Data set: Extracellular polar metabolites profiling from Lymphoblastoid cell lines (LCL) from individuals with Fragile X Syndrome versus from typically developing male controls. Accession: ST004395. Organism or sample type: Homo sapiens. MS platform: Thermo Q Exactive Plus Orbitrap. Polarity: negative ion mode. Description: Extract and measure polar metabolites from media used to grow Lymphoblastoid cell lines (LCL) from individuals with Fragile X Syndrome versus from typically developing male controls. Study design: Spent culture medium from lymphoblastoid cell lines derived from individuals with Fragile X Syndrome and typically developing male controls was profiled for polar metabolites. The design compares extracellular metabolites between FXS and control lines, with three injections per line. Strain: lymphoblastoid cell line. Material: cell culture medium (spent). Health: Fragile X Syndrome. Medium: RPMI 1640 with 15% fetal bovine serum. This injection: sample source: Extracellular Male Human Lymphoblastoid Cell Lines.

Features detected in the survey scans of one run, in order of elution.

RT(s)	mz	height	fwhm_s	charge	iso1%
123	351.127	1.2e5	7	1	22
123	321.074	1.2e5	7	-	-
123	820.572	1.0e5	13	-	-
123	223.028	7.4e4	14	-	-
123	311.223	6.9e4	10	-	-
123	239.129	6.1e4	4	-	-
123	283.075	5.9e4	6	-	-
123	223.170	5.4e4	6	-	-
124	482.295	1.9e5	9	1	29
124	413.200	7.1e4	7	1	30
125	234.064	1.5e5	6	2	25
125	329.170	9.6e4	8	2	45
125	197.154	9.4e4	7	-	-
125	221.154	8.3e4	15	-	-
125	255.631	7.6e4	7	2	35
125	313.239	6.0e4	16	-	-
125	113.023	5.8e4	6	-	-
125	143.915	5.4e4	12	-	-
125	241.181	5.4e4	13	-	-
125	274.048	5.3e4	6	-	-
125	122.024	5.1e4	7	-	-
125	265.181	4.7e4	7	-	-
125	281.060	4.0e5	7	2	29
125	315.254	1.7e5	9	1	24
126	185.154	2.1e5	13	-	-
126	269.139	1.6e5	7	1	19
126	279.630	9.2e4	8	-	-
126	213.022	8.7e4	6	-	-
126	181.053	8.1e4	6	-	-
126	247.072	6.7e4	10	-	-
126	94.037	5.5e4	14	-	-
126	72.008	4.9e4	6	-	-
127	365.118	9.7e4	6	1	21
127	285.207	5.1e4	7	-	-
128	117.020	2.0e5	26	-	-
128	217.976	1.9e5	7	-	-
128	763.562	1.2e5	12	1	55
128	147.055	8.3e4	19	-	-
128	132.039	8.2e4	12	-	-
128	313.120	8.0e4	9	-	-
128	183.138	7.6e4	7	-	-
128	604.330	7.0e4	9	1	38
128	119.043	6.8e4	12	-	-
128	97.003	6.5e4	7	-	-
128	149.082	6.5e4	10	-	-
128	95.979	6.2e4	10	-	-
128	126.030	6.1e4	12	-	-
128	240.913	6.1e4	6	-	-
128	197.057	5.6e4	7	-	-
128	180.041	5.1e4	9	-	-
128	483.170	2.9e5	7	1	29
128	501.217	9.5e4	7	1	28
128	616.471	4.9e4	14	-	-
129	320.102	2.5e5	20	2	41
129	201.022	2.4e5	7	-	-
129	169.122	1.8e5	7	-	-
129	151.039	1.4e5	9	-	-
129	579.391	9.9e4	10	1	35
129	108.032	9.1e4	10	-	-
129	195.067	8.7e4	7	-	-
129	138.019	8.5e4	13	-	-
129	217.073	8.2e4	17	-	-
129	215.093	8.1e4	12	-	-
129	214.109	7.9e4	6	-	-
129	211.133	7.7e4	14	-	-
129	185.117	7.1e4	35	-	-
129	106.048	6.3e4	23	-	-
129	108.044	6.2e4	16	-	-
129	135.038	6.1e4	10	-	-
129	146.046	6.0e4	9	-	-
129	124.039	5.7e4	7	-	-
129	116.034	5.6e4	9	-	-
129	257.176	5.5e4	13	-	-
129	272.124	1.4e5	10	2	28
129	435.252	1.1e5	13	1	28
129	253.145	6.9e4	10	-	-
131	187.133	6.7e4	19	-	-
131	432.311	5.9e4	12	1	38
131	496.274	4.7e4	10	-	-
132	165.040	4.0e5	9	-	-
132	273.132	2.5e5	7	2	30
132	199.006	9.1e4	6	-	-
132	135.944	6.0e4	27	-	-
132	445.296	6.0e4	10	-	-
132	353.233	5.1e4	13	-	-
132	437.268	2.3e5	10	1	21
132	329.233	6.4e4	14	-	-
134	396.087	3.3e5	6	1	17
134	418.069	2.3e5	8	1	27
134	171.059	2.2e5	7	-	-
134	417.074	1.6e5	6	-	-
134	389.027	1.5e5	6	-	-
134	193.048	1.5e5	7	-	-
134	218.068	1.1e5	12	-	-
134	137.046	8.6e4	9	-	-
134	187.081	8.3e4	9	-	-
134	689.172	8.0e4	6	1	35
134	160.070	8.0e4	12	-	-
134	154.061	7.3e4	14	-	-
134	296.082	7.3e4	6	-	-
134	100.003	7.3e4	16	-	-
134	122.054	6.4e4	10	-	-
134	271.095	6.0e4	4	-	-
134	73.016	5.7e4	16	-	-
134	206.068	5.6e4	7	-	-
134	137.054	5.2e4	7	-	-
134	97.057	4.9e4	6	-	-
134	134.912	4.9e4	22	-	-
134	355.073	1.9e5	7	1	20
134	474.134	9.7e4	7	1	26
134	236.038	5.9e4	9	-	-
134	431.022	5.4e4	6	-	-
134	395.066	5.2e4	9	-	-
134	463.284	4.6e4	10	-	-
135	333.593	4.0e5	9	-	-
135	409.236	3.5e5	11	1	26
135	117.033	3.2e5	9	-	-
135	158.060	1.6e5	7	-	-
135	74.004	1.0e5	6	-	-
135	582.342	9.9e4	9	-	-
135	137.071	8.9e4	48	-	-
135	174.055	7.2e4	7	-	-
135	570.342	5.3e4	7	-	-
135	152.082	5.0e4	7	-	-
136	114.037	1.6e5	10	-	-
136	277.018	1.6e5	7	1	14
136	155.107	1.6e5	9	-	-
136	492.127	9.3e4	7	1	24
136	288.620	6.5e4	9	-	-
136	94.037	6.0e4	26	-	-
136	82.953	5.5e4	12	-	-
136	146.024	5.4e4	9	-	-
136	536.150	5.3e4	7	-	-
136	334.591	5.0e4	7	-	-
136	513.180	4.8e4	9	-	-
137	305.097	9.4e4	7	-	-
137	246.077	7.3e4	7	-	-
138	351.033	2.1e5	7	1	24
138	407.038	1.5e5	7	1	22
138	163.075	1.2e5	10	-	-
138	288.255	7.2e4	7	-	-
138	979.272	6.6e4	6	-	-
138	329.650	6.5e4	7	2	51
139	281.060	2.0e5	7	2	24
139	107.049	1.3e5	9	-	-
139	100.932	7.1e4	6	-	-
139	126.018	6.0e4	9	-	-
139	219.088	5.6e4	9	-	-
139	340.143	4.6e4	6	-	-
140	615.232	3.4e5	6	1	36
140	233.093	3.2e5	7	1	11
140	329.094	2.2e5	7	1	19
140	363.048	1.5e5	8	1	25
140	392.090	1.2e5	7	1	17
140	323.107	5.5e4	7	-	-
141	115.919	7.6e4	6	-	-
141	116.070	5.6e4	6	-	-
141	736.144	5.4e4	6	-	-
141	271.985	4.9e4	9	-	-
141	362.189	1.6e5	7	2	44
142	430.144	1.6e5	7	1	26
142	734.149	8.7e4	6	-	-
142	725.385	8.4e4	9	-	-
142	291.125	5.5e4	7	-	-
142	225.007	5.2e4	6	-	-
142	140.071	5.1e4	7	-	-
142	162.055	5.0e4	12	-	-
142	391.286	2.0e5	7	1	26
142	221.104	5.7e4	23	-	-
142	351.076	5.6e4	9	-	-
144	117.020	2.4e5	7	-	-
144	115.014	1.5e5	6	-	-
144	100.998	1.1e5	6	-	-
144	193.072	1.0e5	17	-	-
144	159.102	1.0e5	16	-	-
144	115.029	9.2e4	7	-	-
144	173.117	8.4e4	20	-	-
144	212.057	7.7e4	9	-	-
144	112.050	7.6e4	26	-	-
144	263.628	7.5e4	6	2	50
144	126.030	7.0e4	6	-	-
144	187.081	7.0e4	7	-	-
144	164.065	6.4e4	6	-	-
144	127.014	5.7e4	7	-	-
144	125.071	5.5e4	13	-	-
144	151.070	5.4e4	6	-	-
144	124.058	5.0e4	6	-	-
144	347.244	1.4e5	6	1	20
144	226.018	1.2e5	9	-	-
144	285.207	7.4e4	7	-	-
144	341.281	4.7e4	7	-	-
145	146.965	3.6e5	9	-	-
145	171.102	2.1e5	20	-	-
145	207.012	1.6e5	9	-	-
145	145.086	7.4e4	9	-	-
145	229.941	5.9e4	7	-	-
145	160.070	5.3e4	7	-	-
145	449.327	5.1e4	13	-	-
146	138.055	4.3e5	7	-	-
146	228.160	9.1e4	6	-	-
